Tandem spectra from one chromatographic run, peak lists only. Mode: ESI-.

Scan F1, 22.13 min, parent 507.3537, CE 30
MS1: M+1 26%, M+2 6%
59.0136:100 417.6627:20 412.2735:20 98.0056:19

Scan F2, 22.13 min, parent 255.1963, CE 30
255.2328:100

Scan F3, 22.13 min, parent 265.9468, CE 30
59.0138:100 162.8491:68 76.5883:68 165.4566:62

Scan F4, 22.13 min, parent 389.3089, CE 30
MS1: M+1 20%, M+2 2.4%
59.0139:100

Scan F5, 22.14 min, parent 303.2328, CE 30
59.0139:100 303.2319:93 274.7135:38 100.9339:37 158.9748:36 79.9446:36 293.1024:31

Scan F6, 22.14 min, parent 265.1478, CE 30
121.0295:100 265.1487:49 154.9658:12 125.8655:12

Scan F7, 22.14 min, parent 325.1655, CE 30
243.7954:100 61.9883:97 206.2175:88

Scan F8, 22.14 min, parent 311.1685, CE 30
311.1694:100 223.2074:89 83.0252:64 267.1991:48 98.0248:32 201.0281:26

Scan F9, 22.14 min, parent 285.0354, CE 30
121.0294:100 59.0136:36 203.0324:36 141.0173:13 181.1345:8

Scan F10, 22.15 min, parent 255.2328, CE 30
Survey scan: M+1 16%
255.2328:100 255.2043:3 255.1615:1 255.3034:1

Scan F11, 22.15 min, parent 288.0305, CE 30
59.0138:100 227.9731:17 203.9731:12 185.9622:5 228.9807:4

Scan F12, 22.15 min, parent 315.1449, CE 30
59.0139:100 255.2325:95 61.9882:62 54.9703:46 139.8177:42 287.0721:40 125.8766:39 152.9262:38

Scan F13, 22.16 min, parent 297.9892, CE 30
121.0297:100 253.9118:27 220.0631:26 65.0717:25 52.9489:24

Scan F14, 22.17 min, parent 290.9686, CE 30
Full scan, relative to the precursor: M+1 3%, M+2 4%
61.9884:100 59.0138:7 184.9546:3 127.0012:3 244.9758:2

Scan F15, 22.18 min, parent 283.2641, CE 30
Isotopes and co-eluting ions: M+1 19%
283.2643:100 283.3463:1 283.1830:1 283.3294:1

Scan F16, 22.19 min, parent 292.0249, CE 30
61.9883:100 248.2025:50 59.0140:33 193.1604:26 179.9294:13 99.9617:12 281.1790:12

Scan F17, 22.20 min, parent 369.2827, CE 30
369.2853:100 59.0138:66 99.0088:41 294.0496:18

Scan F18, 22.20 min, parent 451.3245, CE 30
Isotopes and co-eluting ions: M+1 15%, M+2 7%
121.0293:100 351.1563:9 61.9890:9 118.0862:8

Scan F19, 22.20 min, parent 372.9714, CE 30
61.9882:100 143.9922:26 89.7424:13 68.4164:12 207.5811:11 72.6013:11 79.4054:10 51.6154:10 72.6862:10 66.0930:10

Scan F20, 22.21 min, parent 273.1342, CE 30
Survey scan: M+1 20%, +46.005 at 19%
273.1363:100 160.8713:65 167.1765:60 93.0572:58 50.9724:56 111.0111:53

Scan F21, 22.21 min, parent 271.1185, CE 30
271.1195:100 57.9343:95 254.7962:89 57.9576:89 50.9821:86 97.1283:81 69.0652:78 69.0716:76

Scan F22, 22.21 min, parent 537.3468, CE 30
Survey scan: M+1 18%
59.0139:100 96.4261:58 66.7630:49 107.3698:45 257.0141:45 117.5676:43 173.2841:42

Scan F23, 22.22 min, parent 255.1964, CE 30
255.2328:100 255.2047:2 255.1630:1

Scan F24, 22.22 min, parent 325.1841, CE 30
325.1831:100 180.7989:16 177.1939:14

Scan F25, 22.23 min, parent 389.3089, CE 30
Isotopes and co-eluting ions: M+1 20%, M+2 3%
59.0139:100

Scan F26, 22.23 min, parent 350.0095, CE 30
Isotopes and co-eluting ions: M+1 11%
121.0294:100 59.0138:48 288.3458:17 61.9883:15

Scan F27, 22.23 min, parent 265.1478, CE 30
121.0295:100 265.1483:38 186.9065:10 184.8998:10 102.1136:9

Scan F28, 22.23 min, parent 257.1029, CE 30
257.1068:100 64.9219:95

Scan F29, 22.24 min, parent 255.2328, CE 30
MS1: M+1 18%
255.2328:100 255.2040:3 255.1616:1 255.3040:1

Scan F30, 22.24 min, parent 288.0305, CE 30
59.0138:100 227.9729:15 203.9730:13 185.9625:5 228.9801:4

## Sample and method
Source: Caenorhabditis elegans
Instrument: Thermo Orbitrap ID-X Tribrid
Medium: NGM plates with OP50, 51 mM NaCl
Method: negative mode lipidomics, C18
Material: whole worms (day 1 adults)
Time: day 1 adult
Genotype: osm-8(dr170) mutant
Sample: sample source: C.Elegans tissue
Title: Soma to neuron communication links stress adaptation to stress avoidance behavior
